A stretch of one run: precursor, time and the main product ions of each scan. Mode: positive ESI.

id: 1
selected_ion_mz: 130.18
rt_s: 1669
#MZ,RelativeIntensity
56.72,0.11
56.83,0.08
58.70,0.07
58.79,0.04
60.68,0.05
61.73,1.00
63.65,0.08
63.71,0.24
68.62,0.13
79.58,0.31
81.56,0.07
86.62,0.05
88.99,0.03
89.49,0.86
91.38,0.05
91.47,0.26
119.24,0.11
120.04,0.01

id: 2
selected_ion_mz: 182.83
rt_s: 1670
#MZ,RelativeIntensity
46.84,0.07
54.74,0.08
55.74,0.12
56.72,0.33
57.72,1.00
58.70,0.13
68.62,0.23
73.57,0.17
79.58,0.07
84.47,0.08
89.49,0.14
98.39,0.56
101.33,0.13
115.33,0.12
119.19,0.08
127.16,0.18
128.16,0.09
129.14,0.06
130.23,0.12
139.02,0.06
139.08,0.08
140.06,0.03
150.99,0.10
152.97,0.05
158.93,0.05
158.95,0.06

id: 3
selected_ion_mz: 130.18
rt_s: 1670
#MZ,RelativeIntensity
56.72,0.21
57.83,0.09
60.68,0.09
61.73,1.00
63.71,0.25
68.61,0.05
70.73,0.09
72.58,0.10
73.57,0.08
79.58,0.22
80.06,0.01
81.56,0.05
84.62,0.06
89.49,0.72
91.47,0.19
97.43,0.05
118.15,0.01
119.24,0.13

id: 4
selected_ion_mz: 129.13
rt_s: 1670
#MZ,RelativeIntensity
56.72,0.12
57.74,0.14
61.67,0.12
61.73,0.80
68.61,0.12
74.65,0.09
76.62,0.19
79.58,0.31
82.62,0.11
86.54,0.20
88.00,0.17
89.48,1.00
89.49,0.27
97.43,0.10
107.34,0.11
116.91,0.07
117.25,0.53
119.22,0.09

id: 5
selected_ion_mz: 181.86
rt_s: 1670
#MZ,RelativeIntensity
52.75,0.07
56.72,0.06
57.72,0.63
61.75,0.06
73.57,0.09
85.48,0.07
89.53,0.08
90.43,0.05
98.39,1.00
99.41,0.07
101.33,0.05
114.25,0.06
115.22,0.09
119.19,0.06
123.17,0.23
123.31,0.05
129.11,0.09
137.09,0.06
141.05,0.22
142.03,0.04
142.05,0.03
150.01,0.05
154.15,0.06
159.00,0.05
159.95,0.05
167.83,0.04
168.90,0.08
169.85,0.06

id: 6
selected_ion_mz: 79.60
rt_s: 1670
#MZ,RelativeIntensity
47.85,0.05
49.81,0.02
61.71,0.01
61.73,0.01
61.75,0.11
62.75,0.09
63.71,0.10
64.71,1.00
65.68,0.03
66.18,0.03
68.67,0.02
72.14,0.03
73.63,0.01
79.58,0.01
79.60,0.50

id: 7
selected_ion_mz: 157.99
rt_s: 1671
#MZ,RelativeIntensity
56.72,0.05
57.72,0.08
61.72,0.05
61.73,0.19
61.75,0.07
63.73,0.10
72.58,0.10
73.57,0.31
73.62,0.88
79.58,0.10
86.62,0.05
89.48,0.11
89.49,0.11
107.34,0.40
117.24,1.00
118.19,0.15
120.94,0.02
129.13,0.03
135.12,0.02
139.06,0.06
146.00,0.03

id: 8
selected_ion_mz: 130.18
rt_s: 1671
#MZ,RelativeIntensity
49.85,0.14
56.72,0.43
58.70,0.08
60.68,0.19
61.73,0.72
63.71,0.40
69.62,0.10
73.57,0.19
79.58,0.36
81.56,0.16
86.62,0.09
89.49,1.00
91.43,0.10
91.47,0.11
119.23,0.09
119.24,0.15

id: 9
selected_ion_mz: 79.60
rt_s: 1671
#MZ,RelativeIntensity
47.85,0.05
49.81,0.01
61.75,0.13
62.75,0.08
63.71,0.01
64.71,1.00
65.70,0.01
67.68,0.01
79.57,0.02
79.58,0.01
79.60,0.48

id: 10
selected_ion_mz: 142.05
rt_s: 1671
#MZ,RelativeIntensity
56.72,0.35
56.73,0.06
57.72,1.00
61.73,0.06
68.62,0.20
69.61,0.06
73.57,0.04
89.49,0.26
96.38,0.07
98.39,0.41
101.46,0.05
101.87,0.08
102.40,0.17
104.33,0.09
109.29,0.07
114.25,0.07
119.19,0.11
129.11,0.09
140.04,0.05

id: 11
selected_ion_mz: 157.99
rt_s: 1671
#MZ,RelativeIntensity
56.72,0.23
61.73,0.36
63.71,0.04
63.73,0.14
73.57,0.24
73.62,0.92
79.58,0.04
89.49,0.06
90.43,0.09
96.41,0.06
101.39,0.04
107.34,0.26
115.26,0.04
117.24,1.00
118.19,0.07
121.19,0.05
127.15,0.04
129.13,0.09
131.11,0.05
135.12,0.09
146.00,0.02
158.14,0.03

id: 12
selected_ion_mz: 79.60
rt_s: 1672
#MZ,RelativeIntensity
46.85,0.01
47.85,0.03
49.81,0.07
60.73,0.02
61.71,0.01
61.75,0.12
62.75,0.09
63.71,0.07
64.71,1.00
66.18,0.02
72.14,0.02
73.57,0.02
73.63,0.01
75.11,0.02
77.64,0.01
79.61,0.51

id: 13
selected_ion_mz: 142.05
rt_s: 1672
#MZ,RelativeIntensity
56.72,0.32
57.72,1.00
58.71,0.08
61.73,0.09
68.62,0.37
69.61,0.07
73.57,0.09
89.49,0.10
98.39,0.69
100.89,0.14
101.32,0.07
102.40,0.20
109.29,0.22
112.24,0.05
119.19,0.14
127.16,0.09
129.14,0.10
137.08,0.13

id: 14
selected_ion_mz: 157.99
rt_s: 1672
#MZ,RelativeIntensity
56.72,0.08
61.73,0.18
63.73,0.14
72.57,0.08
73.57,0.22
73.62,0.88
79.58,0.04
83.59,0.04
89.48,0.21
89.49,0.04
97.39,0.04
99.36,0.06
107.34,0.17
113.25,0.05
117.24,1.00
118.15,0.01
128.23,0.05
129.13,0.05
135.12,0.03
136.07,0.02
150.01,0.03

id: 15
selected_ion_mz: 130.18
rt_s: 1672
#MZ,RelativeIntensity
56.72,0.13
61.73,0.61
69.66,0.11
73.57,0.10
79.58,0.65
82.06,0.10
84.62,0.13
86.54,0.08
88.62,0.15
89.48,1.00
89.49,0.75
89.96,0.08
90.06,0.04
95.44,0.13
96.96,0.14
107.34,0.22
108.27,0.09
112.27,0.12
117.25,0.43
127.16,0.08

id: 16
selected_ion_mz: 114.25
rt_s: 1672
#MZ,RelativeIntensity
55.73,0.04
58.70,0.14
72.58,0.28
73.57,1.00
81.06,0.10
91.43,0.09
94.94,0.16
97.03,0.05
100.34,0.04
100.40,0.04
101.34,0.37
101.39,0.08
105.40,0.05
114.25,0.05
114.31,0.07
114.38,0.10

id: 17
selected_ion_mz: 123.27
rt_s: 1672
#MZ,RelativeIntensity
55.73,0.18
56.72,0.78
73.57,0.14
78.63,0.51
80.62,0.66
82.49,0.47
83.49,0.13
91.43,0.14
100.35,0.21
101.34,0.16
105.41,0.31
105.43,1.00
106.38,0.40
110.27,0.25
123.27,0.64
123.30,0.16

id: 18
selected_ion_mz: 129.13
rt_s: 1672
#MZ,RelativeIntensity
56.72,0.17
60.68,0.18
61.73,0.23
67.74,0.10
68.62,0.20
68.69,0.11
69.61,0.08
73.63,0.14
74.65,0.10
79.58,0.12
87.57,0.09
88.62,0.09
89.48,1.00
105.86,0.11
112.79,0.13
117.25,0.67
117.27,0.09
129.13,0.10

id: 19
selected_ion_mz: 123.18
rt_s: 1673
#MZ,RelativeIntensity
51.91,0.02
53.85,0.18
54.74,0.10
56.72,1.00
58.70,0.26
61.73,0.11
63.71,0.12
68.62,0.14
77.09,0.06
77.60,0.09
77.64,0.13
78.63,0.24
79.57,0.11
80.62,0.26
82.50,0.11
91.47,0.11
100.35,0.19
110.26,0.71

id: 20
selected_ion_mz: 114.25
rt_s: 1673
#MZ,RelativeIntensity
54.74,0.13
56.72,0.17
58.70,0.07
73.57,1.00
75.11,0.04
76.11,0.15
97.46,0.07
101.34,0.22
102.33,0.13
114.25,0.07
114.38,0.08

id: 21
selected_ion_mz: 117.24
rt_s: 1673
#MZ,RelativeIntensity
56.72,0.17
56.83,0.10
61.73,0.07
61.75,0.06
63.73,0.07
68.62,0.16
72.57,0.24
72.72,1.00
73.62,0.07
75.56,0.11
77.62,0.09
84.48,0.09
87.48,0.13
88.41,0.07
89.49,0.11
91.99,0.10
117.25,0.13

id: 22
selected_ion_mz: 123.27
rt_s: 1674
#MZ,RelativeIntensity
53.85,0.14
56.72,0.41
73.57,0.32
78.62,0.24
80.62,0.72
81.51,0.17
82.49,0.51
99.35,0.10
100.35,0.27
103.43,0.08
105.43,0.25
106.38,0.18
110.26,1.00
111.26,0.08
123.27,0.94

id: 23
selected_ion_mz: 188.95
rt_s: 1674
#MZ,RelativeIntensity
65.74,0.01
74.57,0.02
89.53,0.02
90.53,0.02
91.53,0.04
97.37,0.02
102.43,0.02
104.33,0.02
116.33,0.01
117.32,0.04
118.32,0.09
125.21,0.01
128.23,0.01
130.23,0.02
132.12,0.05
132.60,0.01
135.09,0.01
142.15,0.04
143.08,0.02
143.15,0.04
148.11,0.01
154.08,0.04
155.07,0.02
161.04,0.02
169.01,0.06
171.02,0.27
172.02,0.01
188.95,1.00

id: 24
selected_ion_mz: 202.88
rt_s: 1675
#MZ,RelativeIntensity
59.77,0.10
61.73,0.08
75.55,0.08
78.63,0.04
89.53,0.05
102.43,0.05
103.43,0.04
105.39,0.04
105.42,0.06
106.42,0.04
113.34,0.05
115.25,0.06
117.32,0.05
130.21,0.06
130.23,0.04
132.13,0.06
132.20,0.07
133.13,0.12
139.07,0.05
140.15,0.07
141.16,0.07
155.07,0.04
156.07,0.06
174.96,0.06
183.95,0.05
184.93,1.00
185.94,0.10
202.88,0.21

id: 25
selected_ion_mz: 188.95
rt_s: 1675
#MZ,RelativeIntensity
65.74,0.02
80.52,0.02
91.53,0.05
102.35,0.02
104.38,0.02
106.42,0.02
108.28,0.02
116.32,0.05
117.32,0.07
118.32,0.06
122.19,0.02
127.24,0.02
128.23,0.02
130.11,0.02
130.24,0.02
131.22,0.03
132.12,0.05
135.21,0.02
137.16,0.03
140.07,0.02
143.15,0.06
152.99,0.02
157.89,0.02
169.01,0.05
171.02,0.55
172.01,0.02
174.81,0.02
188.95,1.00

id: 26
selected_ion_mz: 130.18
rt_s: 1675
#MZ,RelativeIntensity
57.84,0.09
61.73,0.26
63.71,0.06
68.62,0.15
70.73,0.10
79.58,0.27
84.62,0.15
86.54,0.21
89.48,1.00
89.49,0.25
97.44,0.08
103.30,0.06
112.27,0.08
117.25,0.44
117.26,0.07
121.20,0.06

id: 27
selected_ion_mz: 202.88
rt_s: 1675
#MZ,RelativeIntensity
62.75,0.06
75.56,0.06
77.64,0.07
83.58,0.05
105.41,0.17
105.42,0.02
116.21,0.10
116.25,0.06
128.23,0.03
130.21,0.05
130.23,0.09
134.10,0.06
141.06,0.03
144.04,0.05
152.97,0.03
157.07,0.09
157.95,0.07
162.92,0.03
166.00,0.06
168.00,0.02
171.02,0.04
174.96,0.03
184.93,1.00
185.93,0.08
187.03,0.04
202.88,0.49
203.09,0.03

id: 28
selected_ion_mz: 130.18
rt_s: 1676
#MZ,RelativeIntensity
57.27,0.12
61.73,0.48
63.71,0.09
67.74,0.09
68.61,0.09
72.69,0.10
73.57,0.17
79.58,0.22
86.54,0.19
88.62,0.09
89.48,1.00
89.49,0.21
90.88,0.03
101.32,0.09
107.34,0.09
117.25,0.43
127.16,0.04
130.18,0.10

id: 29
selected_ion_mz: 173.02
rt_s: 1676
#MZ,RelativeIntensity
55.74,0.05
59.79,0.06
63.71,0.07
68.62,0.05
77.64,0.12
78.62,0.04
88.52,0.25
91.46,0.05
91.47,0.12
103.43,0.04
104.38,0.09
104.43,0.05
105.35,0.05
105.40,0.04
118.32,0.04
119.23,0.05
132.08,0.10
132.16,0.09
133.11,0.03
133.14,0.02
144.13,0.02
144.14,0.06
145.14,0.07
150.05,0.06
158.07,0.02
159.92,0.02
169.01,0.04
173.02,1.00

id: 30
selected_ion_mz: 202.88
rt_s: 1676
#MZ,RelativeIntensity
77.64,0.13
85.49,0.04
102.31,0.04
102.48,0.04
105.41,0.14
113.29,0.05
115.25,0.05
117.24,0.06
118.31,0.06
128.23,0.09
129.23,0.05
130.13,0.07
130.21,0.05
130.23,0.10
131.23,0.03
139.06,0.04
140.15,0.04
143.02,0.04
144.07,0.04
155.07,0.07
158.05,0.07
161.94,0.04
167.00,0.06
174.96,0.08
183.93,0.12
184.93,1.00
185.93,0.04
202.89,0.21

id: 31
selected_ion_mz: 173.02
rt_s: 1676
#MZ,RelativeIntensity
51.84,0.03
81.56,0.03
86.54,0.02
88.52,0.14
91.46,0.05
91.47,0.03
97.37,0.02
103.43,0.02
104.38,0.03
104.42,0.03
105.35,0.03
105.40,0.03
109.32,0.03
117.32,0.05
119.23,0.02
123.23,0.02
131.17,0.03
132.16,0.24
133.15,0.02
139.18,0.02
143.14,0.02
144.14,0.03
150.05,0.04
154.07,0.02
161.88,0.01
162.95,0.02
172.99,0.03
173.02,1.00

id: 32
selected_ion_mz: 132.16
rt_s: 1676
#MZ,RelativeIntensity
47.84,0.26
56.72,0.33
61.73,1.00
63.65,0.17
63.71,0.66
63.71,0.15
65.64,0.13
69.61,0.14
69.63,0.15
71.60,0.14
79.58,0.44
81.56,0.25
89.48,0.18
89.49,0.72
91.47,0.55
119.24,0.21
122.13,0.05
129.12,0.10

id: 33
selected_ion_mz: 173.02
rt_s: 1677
#MZ,RelativeIntensity
57.84,0.02
59.81,0.02
63.71,0.02
67.74,0.02
77.64,0.05
81.63,0.02
86.54,0.02
88.52,0.18
91.36,0.02
91.54,0.02
104.38,0.02
106.36,0.02
106.42,0.03
110.39,0.03
119.24,0.02
129.22,0.02
131.10,0.01
131.13,0.02
131.17,0.04
132.16,0.15
133.16,0.02
139.07,0.02
144.14,0.05
144.15,0.01
168.80,0.02
171.01,0.03
172.98,0.04
173.02,1.00

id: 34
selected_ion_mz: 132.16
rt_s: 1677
#MZ,RelativeIntensity
45.92,0.11
47.84,0.10
54.80,0.11
56.72,0.23
61.73,0.85
63.71,0.19
66.64,0.07
73.57,0.10
77.64,0.27
79.58,0.10
81.56,0.37
89.49,1.00
91.47,0.27
100.33,0.10
109.24,0.10
119.24,0.14
127.19,0.09

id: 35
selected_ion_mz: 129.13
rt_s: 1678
#MZ,RelativeIntensity
56.72,0.16
60.68,0.10
61.73,0.15
69.61,0.11
72.57,0.22
74.65,0.13
79.58,0.36
84.62,0.20
85.60,0.09
86.54,0.24
88.62,0.12
89.48,1.00
89.49,0.60
90.03,0.05
98.42,0.19
113.26,0.09
117.25,0.37

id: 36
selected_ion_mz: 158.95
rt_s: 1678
#MZ,RelativeIntensity
56.72,0.27
61.73,0.19
63.73,0.17
73.57,0.24
73.62,0.84
89.48,0.09
89.49,0.15
91.43,0.07
98.39,0.10
101.34,0.13
107.34,0.32
114.25,0.17
117.24,1.00
118.19,0.10
125.21,0.09
130.23,0.08
136.07,0.10
141.05,0.04
142.06,0.05
143.16,0.03
150.99,0.03

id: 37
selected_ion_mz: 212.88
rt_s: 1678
#MZ,RelativeIntensity
57.72,0.05
89.56,0.06
98.48,0.06
102.42,0.05
105.40,0.06
115.33,0.06
128.23,0.05
134.06,0.05
138.08,0.04
140.24,0.05
143.04,0.05
143.15,0.04
145.16,0.03
152.07,0.06
155.07,0.08
169.01,0.34
170.01,0.16
173.02,0.03
195.73,0.03
197.90,0.19
212.88,1.00

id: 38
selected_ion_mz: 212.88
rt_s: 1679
#MZ,RelativeIntensity
72.73,0.03
73.72,0.02
85.49,0.04
96.42,0.03
114.38,0.03
117.32,0.05
118.32,0.02
125.27,0.03
126.18,0.03
127.20,0.04
128.23,0.07
130.11,0.03
131.24,0.03
132.08,0.02
140.24,0.03
142.15,0.03
143.15,0.04
144.07,0.03
150.99,0.03
157.46,0.03
167.86,0.02
168.08,0.03
169.01,0.26
170.01,0.21
179.03,0.04
197.90,0.08
212.75,0.04
212.88,1.00

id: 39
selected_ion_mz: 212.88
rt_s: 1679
#MZ,RelativeIntensity
76.64,0.04
83.57,0.04
85.49,0.12
103.43,0.02
126.18,0.05
128.24,0.04
144.14,0.06
144.15,0.02
145.04,0.04
154.97,0.03
155.07,0.05
158.09,0.04
160.88,0.04
169.01,0.36
170.01,0.34
184.02,0.04
188.81,0.03
194.78,0.03
197.90,0.30
198.89,0.04
202.77,0.02
212.88,1.00
212.95,0.04

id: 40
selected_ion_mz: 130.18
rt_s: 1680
#MZ,RelativeIntensity
46.92,0.03
55.85,0.03
56.72,0.04
57.81,0.04
61.73,0.34
68.19,0.03
74.65,0.05
79.58,0.16
80.09,0.04
84.62,0.07
86.54,0.09
89.48,1.00
89.49,0.21
90.43,0.03
102.40,0.09
117.25,0.21
117.26,0.03
130.18,0.03

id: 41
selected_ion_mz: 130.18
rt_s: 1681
#MZ,RelativeIntensity
56.72,0.03
57.72,0.03
59.26,0.03
61.73,0.31
63.71,0.05
68.61,0.05
79.58,0.09
86.54,0.16
89.48,1.00
89.96,0.04
90.43,0.04
95.49,0.04
102.40,0.08
107.34,0.07
112.35,0.05
114.25,0.03
117.25,0.26
127.16,0.02

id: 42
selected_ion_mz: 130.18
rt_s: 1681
#MZ,RelativeIntensity
46.93,0.06
56.72,0.04
61.73,0.39
74.65,0.04
79.58,0.34
84.62,0.14
85.54,0.09
86.54,0.16
89.48,1.00
89.49,0.27
91.54,0.06
97.42,0.06
102.40,0.04
107.34,0.06
117.25,0.42
118.20,0.04
125.21,0.04

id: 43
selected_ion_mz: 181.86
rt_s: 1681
#MZ,RelativeIntensity
56.72,0.21
57.72,0.59
63.71,0.09
96.41,0.06
97.41,0.04
98.39,1.00
99.44,0.04
101.33,0.09
109.29,0.07
112.28,0.03
114.25,0.08
123.17,0.08
124.16,0.06
129.11,0.11
141.05,0.07
141.09,0.06
142.05,0.33
150.99,0.27
153.16,0.10
158.97,0.06

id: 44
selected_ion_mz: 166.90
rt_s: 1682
#MZ,RelativeIntensity
52.75,0.13
56.72,0.12
65.74,0.17
70.73,0.23
72.69,0.12
77.84,0.12
79.57,0.15
81.51,0.21
84.48,0.11
85.49,1.00
90.44,0.12
103.43,0.12
109.39,0.12
115.34,0.16
119.16,0.06
121.19,0.38
124.30,0.14
126.17,0.03
138.06,0.08
139.07,0.05
144.01,0.06
150.98,0.07
156.97,0.03

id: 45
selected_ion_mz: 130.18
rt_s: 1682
#MZ,RelativeIntensity
56.72,0.23
56.83,0.08
57.83,0.08
60.68,0.06
61.73,1.00
62.75,0.06
63.71,0.37
68.62,0.06
72.58,0.07
73.00,0.02
73.57,0.09
79.58,0.19
81.56,0.09
87.51,0.06
89.49,0.69
91.47,0.32
92.07,0.02
119.24,0.13

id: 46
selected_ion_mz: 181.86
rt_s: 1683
#MZ,RelativeIntensity
56.72,0.07
57.72,0.10
68.62,0.11
71.70,0.05
72.60,0.07
84.47,0.08
96.38,0.06
98.39,1.00
101.40,0.05
101.46,0.05
109.29,0.08
114.25,0.19
119.19,0.05
121.19,0.06
123.17,0.10
129.11,0.15
129.25,0.04
135.07,0.03
139.02,0.04
139.07,0.05
140.06,0.04
141.04,0.11
141.06,0.06
142.05,0.23
150.99,0.16
158.96,0.13
168.90,0.08

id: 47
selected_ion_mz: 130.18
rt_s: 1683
#MZ,RelativeIntensity
55.81,0.07
56.72,0.10
56.83,0.12
57.83,0.08
58.83,0.06
61.73,1.00
63.71,0.27
68.62,0.17
69.61,0.07
69.62,0.06
72.58,0.10
77.64,0.12
79.58,0.26
81.56,0.10
89.49,0.60
91.47,0.30

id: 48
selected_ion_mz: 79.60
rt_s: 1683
#MZ,RelativeIntensity
47.85,0.04
49.81,0.08
52.30,0.01
60.72,0.01
61.75,0.13
62.75,0.09
63.71,0.05
64.71,1.00
65.68,0.01
72.14,0.01
77.60,0.01
79.61,0.40

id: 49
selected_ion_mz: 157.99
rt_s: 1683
#MZ,RelativeIntensity
56.72,0.04
61.73,0.16
63.73,0.04
64.71,0.06
72.58,0.08
73.58,0.15
73.62,0.46
77.64,0.04
79.58,0.05
79.61,0.07
89.48,0.13
89.49,0.16
101.34,0.09
107.34,0.31
113.25,0.05
117.01,0.02
117.24,1.00
127.15,0.02
129.12,0.03
139.06,0.03
158.09,0.03

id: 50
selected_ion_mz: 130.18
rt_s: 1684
#MZ,RelativeIntensity
55.84,0.09
56.72,0.14
56.83,0.12
61.73,0.76
63.71,0.25
70.60,0.09
74.13,0.14
84.62,0.13
88.99,0.09
89.48,0.17
89.49,1.00
90.48,0.10
91.47,0.58
97.43,0.10
105.41,0.12
106.42,0.10
119.24,0.13

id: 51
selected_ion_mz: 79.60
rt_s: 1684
#MZ,RelativeIntensity
46.85,0.01
47.85,0.04
49.81,0.05
61.75,0.12
62.75,0.05
63.71,0.04
64.71,1.00
65.68,0.01
66.18,0.02
79.57,0.01
79.58,0.02
79.60,0.40

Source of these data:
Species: Pseudomonas aeruginosa
Instrument: timsTOF Pro
Preparation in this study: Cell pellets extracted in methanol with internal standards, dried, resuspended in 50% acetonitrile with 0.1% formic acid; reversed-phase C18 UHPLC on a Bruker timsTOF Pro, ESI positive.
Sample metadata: extract: methanol; material: bacterial cell pellet; strain: isolate MHH16050; medium: LB medium; time: grown to OD600 about 2; method: reversed-phase C18 LC-MS, ESI positive, timsTOF Pro
Project: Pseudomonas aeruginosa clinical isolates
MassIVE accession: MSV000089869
